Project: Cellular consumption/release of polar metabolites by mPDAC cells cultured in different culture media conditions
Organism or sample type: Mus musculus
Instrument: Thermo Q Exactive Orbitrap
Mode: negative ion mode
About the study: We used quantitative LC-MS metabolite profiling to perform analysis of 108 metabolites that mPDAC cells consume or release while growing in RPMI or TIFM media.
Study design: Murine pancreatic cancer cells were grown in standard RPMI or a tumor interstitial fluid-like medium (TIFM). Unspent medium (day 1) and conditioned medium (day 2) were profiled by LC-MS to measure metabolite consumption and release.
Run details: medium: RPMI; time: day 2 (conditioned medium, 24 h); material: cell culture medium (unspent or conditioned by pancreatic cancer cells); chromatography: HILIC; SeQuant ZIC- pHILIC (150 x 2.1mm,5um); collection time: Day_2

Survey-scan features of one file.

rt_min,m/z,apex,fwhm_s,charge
8.37,84.010,2.4e6,19,-
8.37,104.000,1.6e6,10,-
8.37,338.032,1.1e6,14,1
8.37,337.036,2.5e5,18,-
8.39,194.907,1.3e6,35,-
8.39,170.998,3.9e5,84,-
8.43,95.981,5.3e5,14,-
8.45,94.981,1.2e7,10,1
8.47,154.949,4.2e5,33,-
8.49,96.971,5.0e5,22,-
8.49,100.986,4.6e5,8,-
8.53,172.959,5.7e6,19,-
8.53,84.010,2.5e6,19,-
8.53,104.000,1.6e6,6,-
8.53,76.971,3.0e5,13,-
8.61,182.086,5.8e6,12,-
8.61,100.986,4.9e5,11,-
8.64,94.981,1.2e7,13,-
8.66,135.031,1.5e6,11,1
8.66,173.959,5.2e5,31,-
8.66,139.044,4.1e5,11,-
8.68,172.959,5.5e6,7,-
8.68,235.955,4.5e5,31,-
8.68,76.971,3.0e5,12,-
8.70,290.091,2.1e6,13,1
8.70,169.057,4.4e5,12,-
8.70,343.024,2.5e5,12,1
8.72,297.088,5.2e5,12,-
8.72,464.057,4.0e5,13,1
8.72,310.905,3.1e5,29,-
8.74,232.927,8.3e5,31,-
8.78,174.956,3.6e5,33,-
8.78,80.917,3.0e5,5,-
8.80,94.981,1.2e7,25,-
8.82,76.971,3.1e5,29,-
8.86,96.970,2.5e6,7,-
8.86,80.917,9.5e5,10,-
8.86,142.918,6.0e5,12,-
8.88,78.920,8.8e5,7,-
8.88,332.862,6.2e5,13,-
8.88,140.920,5.8e5,12,-
8.90,330.864,5.6e5,13,1
8.92,254.884,3.8e6,13,-
8.92,252.886,3.6e6,12,-
8.92,84.010,2.5e6,6,-
8.92,253.886,3.4e5,12,-
8.94,255.883,3.4e5,12,1
8.96,98.968,1.5e7,5,-
8.98,96.970,5.3e7,7,-
9.00,286.914,3.5e6,17,-
9.00,287.914,5.5e5,17,-
9.00,268.903,4.2e5,12,-
9.00,364.892,2.9e5,17,1
9.02,98.968,3.9e7,7,-
9.02,208.936,2.8e7,17,-
9.02,209.936,2.7e6,16,1
9.02,130.958,1.8e6,16,-
9.02,134.896,1.2e6,25,-
9.02,192.056,5.6e5,17,-
9.02,136.893,4.4e5,23,-
9.04,210.933,1.1e7,16,-
9.04,288.911,1.7e6,16,-
9.04,132.955,7.1e5,14,-
9.04,212.930,5.9e5,17,-
9.06,96.978,3.8e5,18,-
9.06,289.911,2.6e5,16,-
9.06,336.901,2.5e5,13,1
9.08,96.966,4.1e5,7,-
9.08,96.977,3.5e5,22,-
9.10,128.036,2.0e6,15,1
9.10,312.911,1.2e6,13,1
9.10,96.967,1.1e6,7,-
9.10,96.968,1.1e6,17,-
9.10,92.929,8.1e5,11,-
9.10,128.893,4.2e5,8,-
9.10,252.943,3.8e5,10,-
9.10,280.106,2.7e5,11,-
9.12,330.922,1.9e6,11,1
9.12,130.890,4.8e5,10,-
9.12,329.925,4.5e5,12,-
9.12,311.914,3.3e5,12,-
9.12,198.956,3.0e5,13,-
9.14,84.010,2.3e6,6,-
9.14,96.973,1.1e6,14,1
9.14,96.980,7.7e5,10,-
9.14,94.926,5.7e5,12,-
9.14,96.975,5.6e5,14,1
9.14,96.963,4.8e5,7,-
9.14,72.944,3.5e5,10,-
9.14,96.962,3.3e5,18,-
9.16,133.053,6.8e5,14,-
9.16,100.972,3.4e5,14,-
9.18,96.970,1.6e8,17,1
9.18,132.869,4.0e5,23,-
9.20,199.807,3.4e5,24,-
9.22,319.009,1.2e6,8,1
9.24,283.032,6.5e5,39,-
9.24,195.812,5.7e5,24,-
9.24,210.101,4.0e5,8,-
9.24,318.013,3.5e5,7,-
9.26,215.035,8.1e7,28,1
9.26,221.055,5.2e6,26,-
9.26,223.052,1.6e6,27,-
9.26,197.810,7.1e5,24,-
9.28,94.981,1.3e7,13,-
9.28,89.025,1.5e6,5,-
9.28,104.000,1.2e6,29,1
9.28,220.051,2.5e5,27,-
9.30,84.010,3.0e6,9,-
9.30,215.024,5.6e5,30,-
9.30,215.048,2.6e5,22,-
9.32,293.012,3.8e5,31,-
9.33,96.970,5.2e7,9,-
9.35,89.025,2.8e6,5,-
9.35,122.065,4.8e5,12,-
9.37,118.052,3.7e6,12,1
9.39,84.010,2.7e6,12,-
9.41,154.063,3.7e6,13,1
9.41,113.025,2.2e6,8,-
9.41,160.084,1.1e6,14,-
9.41,71.014,8.3e5,8,-
9.43,298.117,3.3e5,11,1
9.47,334.128,4.3e5,14,-
9.49,94.981,1.5e7,7,-
9.49,89.025,4.1e6,8,-
9.51,299.159,4.1e5,12,-
9.53,94.981,1.5e7,5,-
9.53,130.052,4.1e6,6,1
9.53,71.014,9.9e5,4,-
9.55,95.981,6.6e5,28,-
9.57,91.051,6.7e5,13,-
9.59,307.117,3.9e5,14,1
9.61,71.014,1.4e6,8,-
9.61,310.117,9.1e5,12,1
9.61,88.041,3.8e5,12,-
9.67,359.122,1.9e6,17,1
9.67,104.000,1.2e6,20,-
9.69,145.063,2.3e6,4,-
9.69,365.143,2.6e5,15,-
9.71,179.058,1.3e7,25,1
9.71,89.025,6.6e6,19,1
9.71,113.025,4.2e6,24,1
9.71,101.025,3.6e6,26,1
9.71,119.036,3.4e6,21,1
9.71,71.014,1.9e6,6,-
9.71,185.078,8.1e5,24,-
9.71,149.047,6.5e5,26,1
9.71,547.172,6.3e5,15,1
9.71,92.035,4.7e5,31,-
9.73,161.047,4.0e6,24,1
9.73,143.036,1.9e6,25,1
9.73,131.036,8.4e5,26,-
9.73,205.054,5.3e5,31,1
9.73,85.030,3.8e5,25,1
9.73,87.009,3.0e5,25,-
9.73,118.042,2.7e5,22,-
9.73,361.010,2.6e5,28,1
9.75,167.067,8.8e5,14,-
9.77,94.981,1.6e7,18,-
9.77,367.108,3.8e6,21,1
9.77,366.112,9.2e5,20,-
9.77,242.054,8.6e5,27,1
9.77,373.129,5.0e5,20,1
9.81,325.128,4.9e6,11,1
9.81,76.971,4.2e5,35,-
9.81,313.115,3.3e5,9,1
9.83,330.145,9.9e5,11,1
9.85,145.063,3.6e7,8,1
9.85,150.080,7.4e6,13,-
9.85,127.052,7.5e5,12,1
9.85,165.021,3.6e5,14,1
9.87,84.010,3.1e6,11,-
9.87,104.000,1.3e6,15,-
9.87,130.052,4.9e5,46,-
9.87,295.064,2.8e5,11,-
9.88,145.058,2.5e5,12,-
9.90,307.077,1.7e6,20,1
9.90,273.082,4.2e5,12,-
9.90,76.971,3.8e5,15,-
9.94,94.981,1.6e7,18,-
9.94,95.981,7.3e5,22,-
9.94,255.031,5.8e5,13,-
9.94,277.014,4.3e5,15,-
9.96,127.012,2.7e7,17,1
9.98,266.090,3.6e5,15,1
10.00,131.047,1.1e7,13,1
10.00,311.112,7.7e5,15,1
10.00,135.061,6.5e5,13,-
10.00,113.037,5.4e5,13,1
10.00,127.007,2.5e5,13,-
10.02,104.000,1.4e6,18,-
10.04,245.090,2.6e5,14,-
10.08,167.067,1.0e6,13,-
10.08,305.014,4.6e5,13,-
10.10,195.081,5.8e6,12,-
10.10,300.979,1.7e6,14,-
10.10,194.078,2.7e5,12,-
10.14,98.968,1.0e6,8,-
10.14,95.981,7.0e5,19,-
10.14,378.957,2.6e5,13,1
10.16,208.936,1.5e6,15,-
10.16,210.933,5.4e5,14,-
10.18,235.955,4.9e5,18,-
10.18,174.956,2.9e5,14,-
10.20,172.959,4.7e6,14,-
10.20,98.968,9.4e5,14,-
10.20,232.927,5.8e5,12,-
10.20,173.959,4.9e5,13,-
10.20,154.949,3.4e5,14,-
10.22,107.046,3.6e6,5,-
10.22,76.032,1.6e6,4,-
10.26,278.003,1.2e6,8,-
10.26,287.111,9.2e5,10,1
10.26,284.101,5.2e5,10,1
10.28,281.013,2.2e6,8,-
10.30,107.046,8.2e6,8,-
10.30,146.047,7.9e6,4,-
10.30,104.036,4.6e6,10,-
10.32,84.010,3.1e6,20,-
10.34,76.032,8.2e6,11,-
10.34,318.107,6.5e5,13,-
10.34,74.025,3.8e5,8,-
10.36,325.030,1.8e6,13,-
10.36,110.986,3.9e5,11,-
10.36,331.129,3.2e5,11,-
10.38,94.981,1.7e7,36,1
10.38,320.014,6.2e5,14,1
10.40,151.064,6.7e7,13,1
10.40,146.047,2.6e7,7,1
10.40,128.036,1.3e6,19,1
10.42,133.053,1.9e6,13,-
10.42,104.000,1.3e6,5,-
10.42,174.042,8.6e5,11,1
10.42,325.117,2.8e5,11,-
10.42,303.135,2.5e5,9,-
10.44,150.060,2.1e6,13,-
10.44,98.968,7.0e5,9,-
10.44,173.046,3.3e5,15,-
10.44,320.100,2.8e5,8,-
10.46,194.050,3.3e6,11,-
10.46,180.110,5.1e5,12,-
10.46,151.058,3.7e5,12,-
10.46,151.045,3.1e5,13,-
10.48,95.981,6.9e5,26,-
10.50,152.048,6.7e6,12,-
10.50,167.067,3.0e5,12,-
10.54,136.045,3.7e7,7,-
10.56,84.010,2.8e6,7,-
10.58,76.971,3.6e5,6,-
10.60,136.045,5.8e7,6,1
10.60,76.040,5.8e5,5,-
10.62,119.018,3.5e5,13,-
10.64,132.031,1.9e7,15,1
10.64,135.041,1.5e6,14,-
10.64,295.079,4.7e5,11,-
10.64,158.027,2.6e5,15,-
10.66,104.000,1.2e6,16,-
10.68,121.034,9.4e6,12,-
10.68,98.968,6.2e5,14,-
10.68,136.039,4.5e5,13,-
10.68,120.030,3.6e5,12,-
10.70,76.040,1.0e6,8,-
10.72,190.020,5.4e5,14,-
10.74,310.011,1.7e6,19,-
10.74,305.998,4.9e5,19,-
10.74,112.041,2.8e5,16,-
10.76,94.981,1.7e7,20,-
10.76,173.039,3.4e5,11,-
10.76,387.989,3.0e5,21,1
10.76,211.077,2.7e5,12,-
10.78,84.010,2.8e6,11,-
10.82,181.046,1.1e7,12,-
10.82,90.020,7.8e5,12,-
10.82,98.968,5.8e5,11,-
10.82,180.043,3.8e5,12,-
10.82,163.036,3.0e5,13,-
10.86,172.959,5.7e6,7,-
10.86,95.981,7.3e5,19,-
10.86,128.036,5.0e5,6,-
10.88,152.048,2.3e6,12,-
10.88,147.031,7.8e5,12,1
10.88,76.971,4.6e5,14,-
10.88,194.907,4.3e5,67,-
10.88,117.020,4.2e5,13,1
10.90,232.927,9.3e5,17,-
10.90,100.986,4.7e5,160,-
10.92,208.936,9.1e5,17,-
10.92,173.959,6.0e5,18,-
10.92,154.949,4.7e5,18,-
10.92,174.956,3.7e5,19,-
10.94,210.933,3.3e5,18,-
10.94,310.904,2.9e5,16,-
10.98,145.015,2.0e6,4,-
10.98,98.968,5.5e5,52,-
11.00,235.955,5.5e5,20,-
11.00,96.978,4.9e5,31,-
11.04,145.015,9.4e6,5,-
11.06,239.018,5.7e6,12,1
11.06,247.033,4.9e5,11,-
11.08,94.981,1.6e7,11,-
11.10,145.015,1.3e7,6,1
11.10,150.032,6.2e6,10,-
11.10,101.025,1.0e6,11,1
11.10,318.982,5.0e5,8,1
11.12,96.971,3.4e6,29,-
11.12,105.039,3.5e5,10,-
11.12,294.085,3.5e5,8,1
11.14,254.063,3.7e5,13,-
11.16,252.926,1.3e6,5,-
11.16,330.904,5.8e5,5,-
11.16,348.915,4.8e5,5,-
11.16,234.916,3.3e5,5,-
11.16,312.894,3.0e5,5,-
11.16,336.996,2.7e5,5,-
11.16,426.893,2.5e5,4,-
11.18,84.010,2.8e6,34,-
11.18,254.915,2.0e6,6,-
11.18,314.883,6.5e5,5,-
11.18,394.850,3.1e5,5,-
11.18,272.926,2.6e5,5,-
11.20,334.882,7.1e5,25,1
11.20,352.893,4.5e5,6,-
11.22,432.860,2.7e5,22,1
11.26,128.036,6.9e5,24,-
11.26,196.896,4.2e5,21,-
11.28,78.960,1.5e6,13,-
11.28,137.028,1.3e6,7,-
11.30,96.970,2.7e7,12,-
11.30,194.948,1.4e7,15,1
11.30,292.926,7.4e6,13,1
11.30,176.937,2.7e6,12,-
11.30,390.904,1.5e6,13,-
11.30,104.000,7.8e5,9,-
11.30,512.827,4.8e5,13,1
11.32,488.881,3.8e5,12,-
11.32,610.806,3.6e5,12,1
11.32,412.886,2.8e5,21,-
11.36,137.029,1.9e7,5,1
11.36,228.085,2.7e5,12,-
11.42,235.006,9.3e5,12,-
11.42,115.005,2.5e5,7,-
11.44,137.029,2.9e7,9,1
11.44,133.015,7.6e6,13,1
11.44,136.025,7.5e5,12,-
11.46,119.018,1.0e6,12,-
11.48,78.960,4.3e5,12,-
11.48,200.988,4.0e5,13,1
11.50,128.036,1.3e6,39,1
11.56,254.915,2.0e6,17,-
11.56,179.058,2.0e6,15,1
11.56,314.883,7.2e5,17,1
11.58,272.926,3.3e5,16,-
11.58,277.035,2.7e5,12,1
11.62,332.893,2.8e5,16,1
11.68,94.981,5.4e6,11,-
11.68,335.160,9.3e5,16,1
11.72,104.000,8.7e5,31,-
11.76,174.948,2.3e6,22,-
11.76,330.904,1.2e6,34,1
11.78,252.926,2.6e6,34,-
11.78,84.010,2.4e6,10,-
11.78,348.915,1.1e6,31,-
11.78,312.894,5.8e5,31,-
11.78,408.882,2.9e5,31,1
11.80,426.893,5.1e5,30,1
11.84,234.916,6.5e5,33,-
11.86,94.981,6.6e6,11,-
11.88,84.010,2.2e6,10,-
11.88,187.997,4.2e5,18,-
11.88,253.926,2.5e5,33,-
11.90,270.937,4.9e5,33,-
11.94,175.037,3.5e5,13,1
11.94,136.045,3.2e5,58,-
12.04,94.981,7.3e6,11,-
12.04,128.036,7.5e5,7,-
12.10,440.136,1.7e6,15,1
12.10,128.036,7.1e5,10,-
12.20,84.010,2.3e6,34,-
12.22,94.981,7.8e6,15,-
12.33,208.936,4.2e5,33,-
12.39,199.971,2.8e6,13,1
12.51,310.905,3.7e5,32,-
12.51,174.956,2.4e5,40,-
12.53,172.959,4.1e6,39,-
12.53,173.959,3.8e5,40,1
12.53,154.949,2.9e5,38,-
12.57,232.927,5.7e5,36,-
12.57,194.907,4.7e5,65,-
12.63,96.961,2.2e6,4,-
12.63,88.989,3.3e5,21,-
12.67,272.924,4.0e5,11,-
12.69,270.927,4.1e6,10,-
12.69,348.906,8.4e5,10,1
12.69,271.927,4.1e5,10,1
12.71,96.961,5.9e6,7,-
12.71,174.939,1.1e6,8,-
12.71,252.917,8.2e5,8,-
12.73,194.929,2.6e6,6,-
12.73,98.968,3.1e5,11,-
12.75,371.977,3.2e5,8,-
